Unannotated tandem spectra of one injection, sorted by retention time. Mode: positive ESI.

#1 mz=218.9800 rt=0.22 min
ProductMz INTENSITY
 218.9837       100
 190.9887        20
 200.9729        14
 162.9937         3
 134.9988         3
 191.9895         2
 172.9780         2
 201.9738         2
 153.0094         1
 182.9614         1

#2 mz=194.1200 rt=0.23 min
ProductMz INTENSITY
  80.9480       100
 130.0168        36
 149.0082        20
 194.1176        14
 129.0204        10
 140.0028         9
 148.0270         7
 135.0441         7
 102.0220         5
 128.0193         4
 112.0062         4
 107.0006         2
 130.9976         2
 147.0312         2

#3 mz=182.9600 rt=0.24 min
ProductMz INTENSITY
 117.9905       100
 136.0011        88
 119.9877        33
 137.9982        30
 118.9913        23
 137.0021        21
 141.0063         9
 149.0081         9
  99.9799         9
 159.0172         9
  58.9538         7
 110.0577         6
 143.0036         4
 161.0142         3
 140.0025         3
 160.0184         3
 164.9213         2
 101.9771         2
 142.0079         2

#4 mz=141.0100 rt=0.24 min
ProductMz INTENSITY
 117.9904       100
 136.0010        78
  82.9450        46
  80.9480        46
  58.9538        34
 100.0243        15
  99.9798        10
 118.9913         9
 137.0019         8
  74.0966         5
 118.0347         5
  59.9545         3
  82.0138         2
  76.9639         2

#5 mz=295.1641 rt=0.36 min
ProductMz INTENSITY
 158.1177       100
 152.0279        15
  94.0651        12
 191.9901         8
 138.0549         8
 192.9870         7
 215.0163         6
 132.1020         6
 176.0353         5
 164.9207         5
 159.1216         3
 144.1021         3
 190.9887         3
 163.1159         3
 137.0947         3
 152.0707         2
  84.0807         2
 162.1122         2
 272.9421         2
 193.0029         2

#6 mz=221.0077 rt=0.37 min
ProductMz INTENSITY
 197.9917       100
 179.9812        98
 100.0244        47
 118.0349        17
  82.0140        10
  85.0285         9
 198.9930         8
 202.9970         6
 180.9819         6
 136.0616         6
 192.9498         4
  87.0329         4
 174.9387         4
  86.0319         3
 101.0253         3
  90.9767         3
  60.0813         3
  87.0441         3

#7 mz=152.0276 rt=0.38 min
ProductMz INTENSITY
 152.0279       100
 128.0192        21
 100.0243        11
 129.0202         6
 105.0033         6
 130.0167         4
 135.0300         4
 146.0299         4
 110.0349         3
 118.0348         3
 101.0251         3
 128.0452         3
 134.0600         3
  86.9927         3
  82.0139         2
 110.0087         2
 102.0221         2
 106.0039         2
 106.0649         1
 123.0137         1
 119.0358         1
  68.9823         1
 107.0007         1
 147.0313         1
 109.0512         1
 120.0326         1
 111.0011         1
 148.0270         1

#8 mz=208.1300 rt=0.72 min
ProductMz INTENSITY
  84.9598       100
 208.1333        53
 143.9968        36
 102.9703        24
 149.0600        21
 125.9862        16
 184.9696        14
 131.0489         5
 120.9808         4
  87.0441         4
  60.0813         4
 162.0068         4
 146.0602         3
  58.0655         3
 107.0490         3
 170.9589         3
 185.8370         3
  95.0134         3
 184.9540         3
  55.9997         3
  88.8841         2
  59.9482         2

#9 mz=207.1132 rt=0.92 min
ProductMz INTENSITY
 146.0601       100
  84.9598        77
 143.9969        40
 184.9704        16
 102.9703        14
 125.9865         7
 149.0597         6
 120.9810         5
 147.0632         5
  80.9480         5
 162.0081         4
 158.0602         4
 174.9870         3
 196.1917         3

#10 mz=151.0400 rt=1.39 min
ProductMz INTENSITY
 128.0193       100
 100.0243        53
 122.0193        33
  89.0598        28
 105.0033        25
 118.0348        19
 146.0298        18
  99.0034        13
  86.9928        11
 138.0187        10
 110.0085         8
 129.0202         8
 132.0038         7
  82.0139         7
  74.9311         5
  68.9825         3
 123.0136         3
 101.0257         3
  93.0699         2

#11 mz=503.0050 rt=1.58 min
ProductMz INTENSITY
  86.0965       100
  58.0656        37
 503.0054        13
  87.0998         3

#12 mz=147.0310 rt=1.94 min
ProductMz INTENSITY
 124.0150       100
 123.9645        29
  84.9596        22
 122.0192        21
  88.9527        19
 142.0261        15
  97.0079        12
  86.9559         5
 123.0232         5
  69.0341         4
 102.9707         4
 119.0498         4
 103.0392         4
 120.0240         3
  87.0441         3
  83.0494         3
 130.0074         3
 120.9808         3
 106.9633         3
 104.0459         3
  87.0190         3
 101.0602         3
  60.0813         2
  62.0124         2
 105.1382         2

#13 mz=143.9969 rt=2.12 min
ProductMz INTENSITY
  84.9598       100
  79.0181        50
  88.0232        28
 122.0193        26
 102.9703        22
 120.9809        11
  56.9653         8
  70.0129         8
  85.0398         5
 120.0238         3
 121.9661         3

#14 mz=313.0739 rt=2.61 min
ProductMz INTENSITY
 156.0769       100
 313.0776        79
 108.0444        45
 156.0114        43
 158.0068        40
 157.0810        37
 157.0151        34
  92.0495        29
 109.0477        19
 246.1064        18
 245.1034        14
  93.0527        10
 219.0262         8
 220.0182         7
 155.0690         6
 218.0229         6
 158.0816         6
 154.0609         4
 173.0582         4
 247.1083         4
 127.0501         4
 231.0828         3
 230.0806         3
 110.0602         3
  68.0499         2
 174.0613         2

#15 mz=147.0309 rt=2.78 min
ProductMz INTENSITY
 124.0149       100
 123.9644        51
  84.9597        18
 142.0256        15
  88.9525        14
  92.0180         9
  97.0076         9
 104.0460         7
 122.0191         6
  69.0338         5
 103.0388         4
 147.0308         4
  64.9277         4
 123.0225         3
 102.9891         3
 105.0695         2
 102.9699         2
  56.9651         2
  83.0127         2
  85.0281         2
  61.0402         2
  87.0559         2
 140.1718         2
 120.9806         2
  67.9149         2
  65.0604         2

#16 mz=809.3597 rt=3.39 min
ProductMz INTENSITY
 350.0403       100
 368.0505        39
 262.2536        33
 332.0303        27
 126.0315        11
 530.0991         7
  94.0650         7
 512.0899         6
 322.0023         6
 192.7679         6
 162.7986         5
 268.9944         5

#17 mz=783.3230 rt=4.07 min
ProductMz INTENSITY
 425.2661       100
 381.0468        44
 155.0314        32
 212.9834        21
 265.0681        17
 345.0255        12
 230.9941        11
 426.2698         9
 249.0050         9
 301.0881         8
 203.0681         4
 115.0367         3
 697.4693         3
 183.9693         2
  85.8681         2

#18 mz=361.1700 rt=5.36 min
ProductMz INTENSITY
 177.1282       100
 135.0811        98
 205.1592        44
 189.0064        42
  80.9483        41
 211.0266        33
 223.0277        31
 329.2498        30
 185.0114        30
 201.0053        28
 203.0213        26
 175.0082        25
  98.9314        24
 225.9475        23
 184.8890        22
  84.0891        19
  56.0583        18

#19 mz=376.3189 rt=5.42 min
ProductMz INTENSITY
 376.3191       100
  80.9481        17
  82.9450         5
 322.8042         3
  95.0857         3
 261.0229         2
 195.8190         2
 189.0298         2
  90.9230         2
  61.9147         2

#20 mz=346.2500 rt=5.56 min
ProductMz INTENSITY
 217.1590       100
 303.1951        60
 189.1273        57
 135.0802        48
 346.2517        47
 161.0961        40
  80.9481        30
 231.1745        30
 203.1433        27
 317.2110        25
  82.9451        18
  90.9767         9
 289.1790         9
 205.1591         8
 175.1122         8
 163.1119         8
 162.9975         6
 176.1201         6
 191.1434         6
 179.1437         5
  70.0661         4

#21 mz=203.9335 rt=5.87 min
ProductMz INTENSITY
 162.0427       100
 162.9073        39
 139.0271        16
 162.1030        11
 121.0165        11
 113.9640         8
 187.0989         4
 176.1189         3
 139.1563         3
 159.0918         3
  90.9772         2
 161.1077         2
  98.0981         2
 139.0378         2

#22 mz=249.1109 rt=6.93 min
ProductMz INTENSITY
 162.0427       100
 124.0869        35
 190.0974        10
 207.1248         7
 125.0711         5
 166.0974         3
  81.0703         3
 208.1075         2
 148.0871         2
 139.0263         2

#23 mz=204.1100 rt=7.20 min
ProductMz INTENSITY
 162.0425       100
 204.1129        44
  90.9767        28
 162.1028        22
 139.0266        12
 163.0985        10
 187.0982        10
 163.0863         9
 122.0710         8
 186.1027         7
 162.9990         6
 121.0167         6
 149.9193         5
  70.0800         4

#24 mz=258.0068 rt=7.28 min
ProductMz INTENSITY
 104.0082       100
  87.9770       100
  80.9481        60
  90.9767        35
 190.0206        15
 147.0146        14
 146.9211         5
 132.9572         4
  61.0054         3

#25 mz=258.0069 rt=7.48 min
ProductMz INTENSITY
  87.9771       100
  80.9481        86
 104.0083        77
  90.9767        32
 190.0201        20
 147.0143        13
 230.1377         4
 181.0747         4
 207.9119         3
 213.2548         3

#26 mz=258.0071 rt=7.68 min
ProductMz INTENSITY
  87.9771       100
  80.9480        96
 104.0083        87
  90.9767        35
 190.0206        31
 147.0142        14
 122.9831         4
  81.8925         3
  82.9296         3

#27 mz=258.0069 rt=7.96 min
ProductMz INTENSITY
  87.9771       100
  80.9479        87
 104.0083        85
  90.9767        46
 190.0201        19
 147.0141        19
 120.9868         5
  62.9819         4
 150.9286         4
 205.0229         4
 169.0329         4
 160.8853         3
  92.0042         3
  57.9297         3

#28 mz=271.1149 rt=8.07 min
ProductMz INTENSITY
 271.1148       100
 135.0029        14
 230.1403        10
 162.9980        10
  90.9765         5
 124.0868         3
 230.0910         3
 258.3191         3
 253.7293         2
 198.8675         2
 133.1644         2
  64.9777         2
  56.0187         2

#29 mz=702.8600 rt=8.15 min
ProductMz INTENSITY
 226.9516       100
 158.9641        57
  90.9768        49
 362.9273        18
 226.9720         7
 336.3264         5
 279.8832         4
 321.8406         4
 489.7947         4
  82.1089         4

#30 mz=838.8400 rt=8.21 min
ProductMz INTENSITY
 226.9517       100
 158.9642        37
  90.9767        26
 362.9268        25
 430.9161        18
 294.9377         6

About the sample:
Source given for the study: environmental samples
Acquired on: Q Exactive
Preparation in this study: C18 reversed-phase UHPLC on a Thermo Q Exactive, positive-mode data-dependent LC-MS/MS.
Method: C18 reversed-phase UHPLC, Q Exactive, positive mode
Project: EMP 500 Metabolomics
